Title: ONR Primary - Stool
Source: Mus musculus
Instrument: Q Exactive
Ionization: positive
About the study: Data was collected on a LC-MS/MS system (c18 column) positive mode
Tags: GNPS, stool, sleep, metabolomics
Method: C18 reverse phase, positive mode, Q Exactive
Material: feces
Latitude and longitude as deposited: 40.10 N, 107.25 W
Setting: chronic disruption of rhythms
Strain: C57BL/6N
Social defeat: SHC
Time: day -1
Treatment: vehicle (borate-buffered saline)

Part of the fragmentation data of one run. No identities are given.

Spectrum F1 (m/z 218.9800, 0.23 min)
84.9599	2%
134.9989	3%
153.0094	2%
159.0506	2%
162.9937	3%
172.9780	2%
190.9887	20%
191.9896	2%
200.9728	15%
218.9838	100%

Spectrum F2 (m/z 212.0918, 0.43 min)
70.0656	21%
87.0442	36%
108.0445	16%
112.0392	13%
126.0552	35%
152.0706	16%
166.0857	13%
166.0977	21%
194.0803	34%
212.0888	100%

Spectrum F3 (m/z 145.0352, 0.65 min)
62.9295	3%
84.9598	7%
86.0966	2%
97.0077	7%
103.9557	2%
121.9662	26%
122.0192	100%

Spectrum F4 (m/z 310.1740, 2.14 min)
58.0660	7%
110.0711	9%
146.0269	41%
197.0891	59%
293.2968	8%
310.1759	100%

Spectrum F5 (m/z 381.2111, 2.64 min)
57.9519	5%
143.1332	7%
155.0427	64%
173.0559	7%
222.1218	10%
268.1267	100%
381.2158	93%

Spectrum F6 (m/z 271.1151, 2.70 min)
71.9993	4%
84.0808	7%
136.0830	5%
155.0852	6%
180.1100	10%
243.1733	6%
271.1159	100%

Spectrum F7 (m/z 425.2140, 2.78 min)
70.0656	11%
72.0812	6%
86.0967	7%
201.0531	6%
206.1173	12%
303.1337	7%
305.1506	7%
368.8325	8%
410.3249	7%
425.2126	100%

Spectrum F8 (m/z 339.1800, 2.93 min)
86.0966	7%
180.1012	10%
208.0969	26%
250.1058	6%
339.1771	100%

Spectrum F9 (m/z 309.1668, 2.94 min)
63.9930	4%
79.9155	6%
223.1452	23%
297.0631	5%
309.1705	100%

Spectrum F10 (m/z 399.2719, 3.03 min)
91.9137	5%
301.8510	4%
399.2721	100%

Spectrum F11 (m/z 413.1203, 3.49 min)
70.0653	13%
120.0620	7%
147.0441	10%
183.2069	7%
218.0544	32%
274.7016	8%
357.4097	8%
383.1122	12%
395.2405	30%
413.1205	100%

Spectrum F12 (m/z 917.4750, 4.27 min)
91.9121	13%
355.2622	7%
356.2668	14%
373.2727	11%
374.2773	7%
393.2104	13%
411.2219	49%
429.2315	36%
447.2396	28%
527.1982	100%

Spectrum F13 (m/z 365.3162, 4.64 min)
67.0546	9%
70.0655	12%
72.0811	73%
95.0855	14%
107.0860	8%
161.1338	7%
231.2115	7%
348.2905	88%
349.2935	8%
365.3186	100%

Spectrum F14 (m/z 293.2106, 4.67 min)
67.0547	9%
93.0698	9%
95.0492	30%
95.0854	22%
119.0857	11%
131.0854	9%
133.1016	9%
151.1119	63%
275.2003	34%
293.2087	100%

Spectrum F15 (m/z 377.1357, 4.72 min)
54.0849	3%
63.9935	3%
86.0946	4%
257.0768	7%
278.3435	4%
377.1367	100%

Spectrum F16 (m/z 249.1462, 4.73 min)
93.0701	8%
120.0929	6%
121.1014	9%
147.1165	6%
185.1329	9%
205.0977	6%
223.8550	8%
228.1850	6%
232.1711	11%
249.1447	100%

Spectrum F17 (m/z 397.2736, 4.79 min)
105.0699	10%
107.0854	8%
119.0857	12%
131.0857	10%
133.1014	8%
145.1012	8%
159.1169	100%
161.1325	17%
173.1323	21%
397.2710	62%

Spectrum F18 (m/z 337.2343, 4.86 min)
91.9127	6%
153.0381	8%
155.9235	6%
166.2003	6%
209.1328	34%
225.1614	7%
227.1418	11%
260.9113	8%
319.2271	33%
337.2328	100%

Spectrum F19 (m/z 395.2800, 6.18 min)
59.9981	6%
81.0700	10%
91.9134	13%
95.0859	9%
105.8619	6%
198.2181	6%
212.7710	7%
339.3097	7%
395.2773	100%

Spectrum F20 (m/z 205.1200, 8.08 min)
72.9374	8%
90.9476	2%
113.9636	100%
131.9742	43%
154.9903	8%
205.1225	12%

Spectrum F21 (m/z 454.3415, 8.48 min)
77.0156	2%
77.9433	2%
135.1151	2%
159.8754	3%
172.0495	15%
215.7782	3%
305.2801	3%
402.1820	3%
454.3419	100%

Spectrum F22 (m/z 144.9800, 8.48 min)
62.9295	21%
103.9556	13%
121.9661	100%
144.9819	3%

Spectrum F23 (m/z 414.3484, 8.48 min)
56.9322	4%
78.0263	4%
86.9548	5%
150.0675	30%
151.0755	100%
152.0835	6%
191.1064	28%
414.3486	69%

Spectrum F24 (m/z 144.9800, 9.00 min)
62.9295	19%
103.9557	15%
120.9649	2%
121.9661	100%
144.9825	4%

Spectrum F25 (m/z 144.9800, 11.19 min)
62.9295	23%
96.0540	5%
103.9557	10%
120.9646	5%
121.9662	100%

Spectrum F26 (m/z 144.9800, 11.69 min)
62.9295	15%
103.9554	17%
120.9659	4%
121.9661	100%
